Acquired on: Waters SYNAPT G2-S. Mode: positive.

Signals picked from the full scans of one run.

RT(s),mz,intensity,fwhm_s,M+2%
476,835.234,1.3e3,109,-
486,285.334,5.0e2,10,-
491,212.236,6.4e2,20,-
497,687.204,5.7e2,7,-
506,611.181,8.4e2,48,-
506,612.181,5.5e2,16,-
511,687.197,9.2e2,63,-
522,212.237,5.6e2,43,-
525,612.177,5.1e2,28,-
534,375.097,6.9e2,6,-
536,834.233,2.1e3,33,-
536,315.082,1.5e3,8,-
536,515.535,1.3e3,125,-
536,299.109,1.0e3,18,-
536,401.118,9.1e2,4,-
537,297.143,3.2e4,19,-
537,136.062,7.1e2,10,-
537,299.148,7.0e2,17,-
538,118.086,1.0e3,9,-
538,240.231,6.2e2,7,-
539,759.217,3.7e3,324,-
539,236.148,1.8e3,8,-
539,164.091,1.0e3,6,-
539,230.247,5.2e2,27,-
540,298.146,4.7e3,20,-
541,833.236,2.9e3,224,-
541,836.232,6.9e2,30,-
542,375.097,8.2e2,11,-
543,760.216,3.0e3,250,-
545,832.235,3.4e3,341,-
545,156.065,5.5e2,28,-
548,305.301,3.8e3,280,-
560,280.962,6.7e2,9,-
566,834.234,2.0e3,75,-
566,156.065,7.0e2,19,-
566,836.238,5.5e2,16,-
567,118.086,6.0e2,15,-
569,164.091,5.4e2,19,-
572,762.220,5.2e2,7,-
574,760.215,2.7e3,148,-
575,610.183,8.4e2,7,-
575,315.082,6.9e2,7,-
576,136.061,5.3e2,15,-
580,835.240,8.9e2,9,-
582,332.883,8.2e2,16,-
584,280.963,3.3e3,17,-
584,416.858,2.1e3,12,10
584,454.813,6.9e2,16,-
584,234.907,6.2e2,33,-
585,336.892,1.0e3,15,-
585,302.944,8.9e2,22,-
585,438.841,6.1e2,18,-
586,182.986,1.0e3,20,-
587,158.950,6.8e2,24,-
587,212.236,5.6e2,32,-
593,835.241,6.7e2,4,-
593,318.918,6.2e2,24,-
595,612.177,5.3e2,11,-
599,612.185,5.9e2,6,-
608,136.930,6.7e2,7,-
621,515.540,5.9e2,8,-
628,459.473,7.8e2,39,-
629,835.242,7.5e2,8,-
638,306.303,5.7e2,9,-
642,388.392,5.2e2,19,-
644,762.212,9.2e2,12,-
651,834.234,1.7e3,44,-
655,515.538,6.8e2,10,-
657,126.054,5.6e2,21,-
659,212.237,5.8e2,11,-
666,241.271,5.1e2,29,-
684,212.236,6.7e2,37,-
693,762.215,5.1e2,24,-
708,762.206,5.6e2,5,-
711,471.182,6.8e2,15,-
712,304.298,1.8e4,328,-
712,834.234,1.4e3,23,-
712,283.127,7.9e2,21,-
713,297.143,5.1e4,96,-
713,236.148,2.2e3,71,-
713,136.061,1.2e3,28,-
713,401.118,1.1e3,21,-
715,459.472,8.9e2,31,-
715,164.091,5.4e2,48,-
716,254.101,1.1e3,28,-
718,299.109,1.9e3,30,-
718,388.391,5.9e2,20,-
720,313.138,8.3e2,25,-
721,760.216,1.9e3,15,-
721,487.153,6.5e2,26,-
722,226.106,2.0e3,105,-
722,515.535,7.1e2,29,-
722,208.169,6.0e2,64,-
722,240.231,5.9e2,23,-
723,315.082,1.6e3,22,16
723,385.144,8.4e2,19,-
723,126.055,5.6e2,22,-
724,835.240,7.8e2,19,-
724,306.304,5.3e2,16,-
725,299.148,1.2e3,24,-
725,118.086,5.4e2,29,-
725,573.190,5.1e2,20,-
726,762.219,5.1e2,15,-
740,115.164,7.3e2,8,-
741,115.361,5.7e2,6,-
741,182.292,5.3e2,5,-
744,182.166,1.2e3,6,-
744,115.472,9.4e2,8,-
744,115.302,9.4e2,13,-
744,115.239,9.2e2,24,-
744,182.179,9.2e2,10,-
744,115.262,8.8e2,16,-
744,115.290,6.7e2,28,-
745,115.325,1.9e3,15,-
745,115.339,1.6e3,8,-
745,115.418,1.3e3,10,-
745,115.444,1.2e3,10,-
745,182.080,1.1e3,11,-
745,182.144,1.1e3,11,-
745,182.105,1.0e3,14,-
745,182.301,9.8e2,12,-
745,283.170,9.0e2,8,-
745,182.096,8.7e2,12,-
745,115.486,8.7e2,14,-
745,182.258,8.5e2,15,-
745,182.268,8.1e2,15,-
745,115.252,7.0e2,15,-
745,181.987,6.5e2,11,-
745,117.914,6.2e2,15,-
745,115.505,5.5e2,19,-
745,182.484,5.1e2,11,-
746,115.363,1.2e3,11,-
746,115.397,1.1e3,13,-
746,115.309,1.1e3,17,-
746,115.428,1.1e3,7,-
746,182.086,1.0e3,7,-
746,182.054,1.0e3,17,-
746,115.928,9.9e2,9,-
746,182.696,9.0e2,8,-
746,115.245,8.4e2,13,-
746,115.379,8.2e2,11,-
746,182.218,7.7e2,9,-
746,182.889,7.5e2,19,-
746,115.538,7.4e2,11,-
746,115.294,7.3e2,13,-
746,182.187,5.9e2,26,-
746,182.119,5.8e2,11,-
746,182.313,5.5e2,11,-
746,182.002,5.4e2,7,-
746,117.969,5.3e2,6,-
747,182.194,1.4e3,3,-
747,115.409,1.4e3,13,-
747,115.449,1.3e3,12,-
747,182.253,1.2e3,13,-
747,182.242,1.0e3,17,-
747,115.296,1.0e3,6,-
747,182.265,9.8e2,20,-
747,182.129,9.8e2,8,-
747,182.060,9.2e2,11,-
747,115.275,9.1e2,12,-
747,115.370,8.7e2,33,-
747,115.921,8.5e2,9,-
747,182.968,7.4e2,13,-
747,115.439,6.5e2,14,-
747,283.011,6.3e2,9,-
748,115.727,1.7e3,5,-
748,182.247,1.4e3,8,-
748,182.725,1.4e3,25,-
748,115.480,1.3e3,6,-
748,182.172,1.2e3,13,-
748,115.345,1.2e3,13,-
748,182.653,1.1e3,6,-
748,115.405,1.1e3,8,-
748,115.875,1.1e3,9,-
748,115.916,1.0e3,10,-
748,115.436,9.9e2,20,-
748,182.137,9.6e2,9,-
748,182.064,9.5e2,17,-
748,115.835,9.3e2,22,-
748,115.560,8.9e2,5,-
748,115.219,8.7e2,15,-
748,182.033,8.5e2,4,-
748,182.043,8.4e2,12,-
748,115.454,8.3e2,16,-
748,115.622,8.2e2,22,-
748,185.553,7.9e2,7,-
748,182.792,7.9e2,10,-
748,182.949,7.6e2,7,-
748,115.423,7.4e2,20,-
748,182.633,7.4e2,16,-
748,182.222,7.3e2,12,-
748,115.585,7.2e2,13,-
749,115.760,1.8e3,8,-
749,115.812,1.8e3,10,-
749,182.198,1.7e3,8,-
749,182.169,1.6e3,7,-
749,115.890,1.4e3,13,-
749,115.771,1.4e3,15,-
749,115.687,1.4e3,7,-
749,115.903,1.3e3,5,-
749,182.567,1.3e3,9,-
749,115.353,1.2e3,16,-
749,115.392,1.2e3,10,-
749,115.912,1.1e3,14,-
749,182.861,1.1e3,17,-
749,182.714,1.1e3,7,-
749,182.550,1.1e3,12,-
749,182.699,1.1e3,19,-
749,115.788,9.8e2,7,-
749,182.123,8.8e2,14,-
749,115.466,8.4e2,13,-
749,182.835,8.4e2,21,-
749,115.202,8.2e2,8,-
749,115.499,7.5e2,8,-
749,182.933,7.1e2,5,-
749,182.870,6.9e2,12,-
749,118.362,6.7e2,10,-
749,182.017,6.6e2,12,-
749,115.233,6.0e2,25,-
749,283.918,5.9e2,10,-
749,182.350,5.9e2,16,-
749,115.577,5.9e2,4,-
749,115.998,5.3e2,5,-
749,118.284,5.1e2,11,-
750,115.743,1.8e3,11,-
750,182.734,1.5e3,8,-
750,182.558,1.5e3,7,-
750,182.623,1.3e3,18,-
750,115.845,1.2e3,17,-
750,182.114,1.2e3,5,-
750,115.682,1.2e3,21,-
750,182.155,1.2e3,6,-
750,182.069,9.5e2,14,-
750,115.756,9.4e2,33,-
750,115.699,9.3e2,18,-
750,182.523,9.1e2,5,-
750,115.865,9.0e2,10,-
750,182.536,8.9e2,9,-
750,182.163,8.8e2,8,-
750,182.874,8.6e2,12,-
750,283.868,8.5e2,10,-
750,182.030,8.2e2,8,-
750,182.328,7.3e2,17,-
750,182.771,6.9e2,10,-
750,115.400,6.6e2,5,-
750,182.983,6.2e2,15,-
750,115.526,6.1e2,13,-
750,115.943,5.8e2,25,-
750,182.310,5.6e2,9,-
750,181.945,5.2e2,10,-
751,182.690,1.8e3,8,-
751,182.594,1.5e3,6,-
751,182.614,1.5e3,5,-
751,182.798,1.4e3,9,-
751,115.823,1.4e3,9,-
751,182.669,1.4e3,24,-
751,115.852,1.3e3,11,-
751,115.611,1.3e3,6,-
751,115.808,1.2e3,9,-
751,182.787,1.1e3,10,-
751,115.840,1.1e3,20,-
751,182.849,9.2e2,16,-
751,115.936,8.1e2,10,-
751,182.908,7.1e2,12,-
751,115.884,7.1e2,15,-
751,182.544,6.9e2,19,-
751,182.289,6.1e2,12,-
751,186.049,6.1e2,9,-
752,182.762,2.0e3,10,-
752,115.714,1.7e3,5,-
752,115.791,1.6e3,7,-
752,182.731,1.5e3,10,-
752,115.734,1.5e3,8,-
752,115.708,1.4e3,7,-
752,115.316,1.4e3,14,-
752,115.782,1.4e3,17,-
752,115.652,1.2e3,17,-
752,182.674,1.2e3,11,-
752,115.722,1.2e3,12,-
752,182.827,1.2e3,16,-
752,115.670,1.1e3,5,-
752,115.677,1.1e3,11,-
752,182.866,1.0e3,9,-
752,115.383,8.9e2,26,-
752,182.780,8.7e2,6,-
752,182.573,8.6e2,10,-
752,182.504,8.2e2,12,-
752,182.922,7.7e2,6,-
752,182.518,7.0e2,9,-
752,115.953,6.9e2,12,-
752,612.178,6.9e2,62,-
752,115.280,6.7e2,22,-
752,118.329,6.5e2,8,-
752,116.337,6.4e2,13,-
752,115.209,6.3e2,9,-
752,283.898,6.2e2,6,-
752,118.288,5.5e2,12,-
753,182.707,1.3e3,13,-
753,182.809,1.3e3,14,-
753,115.879,1.3e3,10,-
753,182.649,1.3e3,6,-
753,115.775,1.2e3,12,-
753,182.664,1.2e3,10,-
753,115.899,1.1e3,16,-
753,115.657,1.1e3,14,-
753,115.600,9.4e2,6,-
753,182.579,9.2e2,18,-
753,182.901,9.0e2,13,-
753,115.859,8.7e2,18,-
753,182.515,6.8e2,10,-
753,283.835,5.8e2,7,-
754,115.764,1.9e3,16,-
754,759.216,1.5e3,18,-
754,115.358,1.4e3,13,-
754,115.799,1.1e3,18,-
754,611.180,8.4e2,43,-
754,182.926,7.9e2,17,-
754,182.338,6.4e2,13,-
754,115.512,5.5e2,17,-
754,182.493,5.1e2,24,-
755,182.604,1.4e3,16,-
755,182.767,1.4e3,13,-
755,115.804,1.3e3,14,-
755,182.719,1.3e3,12,-
755,182.756,1.2e3,17,-
755,115.643,1.2e3,16,-
755,115.869,1.2e3,14,-
755,115.751,1.1e3,18,-
755,115.739,9.9e2,11,-
755,115.335,9.0e2,14,-
755,182.226,8.9e2,10,-
755,115.608,7.8e2,16,-
755,114.155,6.5e2,10,-
755,115.298,6.3e2,6,-
756,182.744,1.1e3,12,-
756,115.778,1.0e3,6,-
756,180.429,6.7e2,4,-
756,114.079,6.1e2,11,-
756,115.459,5.5e2,7,-
756,283.886,5.1e2,11,-
757,115.817,1.3e3,17,-
757,182.748,1.2e3,20,-
757,115.634,9.3e2,15,-
757,182.144,5.2e2,12,-
758,115.719,1.1e3,10,-
758,182.738,9.9e2,26,-
758,114.139,7.8e2,7,-
758,180.492,5.5e2,7,-
760,115.692,1.3e3,15,-
760,182.816,9.9e2,6,-
760,114.057,8.4e2,11,-
760,182.715,8.3e2,13,-
760,115.872,7.5e2,16,-
760,115.854,7.2e2,9,-
760,115.940,6.8e2,10,-
760,180.518,6.4e2,10,-
760,182.086,6.4e2,8,-
760,114.205,5.9e2,12,-
760,182.855,5.1e2,8,-
761,115.663,9.5e2,8,-
761,115.355,8.8e2,18,-
761,115.312,8.4e2,19,-
761,114.125,6.3e2,14,-
761,114.147,5.8e2,13,-
761,115.646,5.1e2,19,-
762,114.086,6.9e2,10,-
762,182.642,6.7e2,13,-
762,114.070,6.0e2,24,-
762,182.099,6.0e2,12,-
762,180.424,5.2e2,8,-
763,114.024,6.5e2,20,-
763,115.987,5.2e2,11,-
764,180.478,6.0e2,5,-
765,182.628,7.8e2,9,-
765,182.837,6.3e2,8,-
765,182.895,5.5e2,6,-
766,182.583,7.8e2,15,-
766,182.639,6.9e2,14,-
766,182.707,6.1e2,20,-
767,115.687,1.1e3,10,-
767,182.620,8.4e2,20,-
768,115.637,1.2e3,15,-
768,115.614,1.1e3,9,-
768,115.885,6.4e2,12,-
768,182.815,5.9e2,3,-
768,115.603,5.8e2,25,-
769,115.707,1.2e3,5,-
769,114.182,5.8e2,10,-
769,182.197,5.7e2,8,-
770,182.792,8.8e2,4,-
770,115.971,5.2e2,7,-
771,182.773,6.5e2,5,-
771,182.672,5.5e2,8,-
772,182.852,7.2e2,13,-
772,115.850,7.0e2,13,-
773,115.239,7.8e2,5,-
773,115.319,7.2e2,19,-
773,115.627,7.1e2,7,-
773,115.451,6.7e2,9,-
773,114.065,6.6e2,22,-
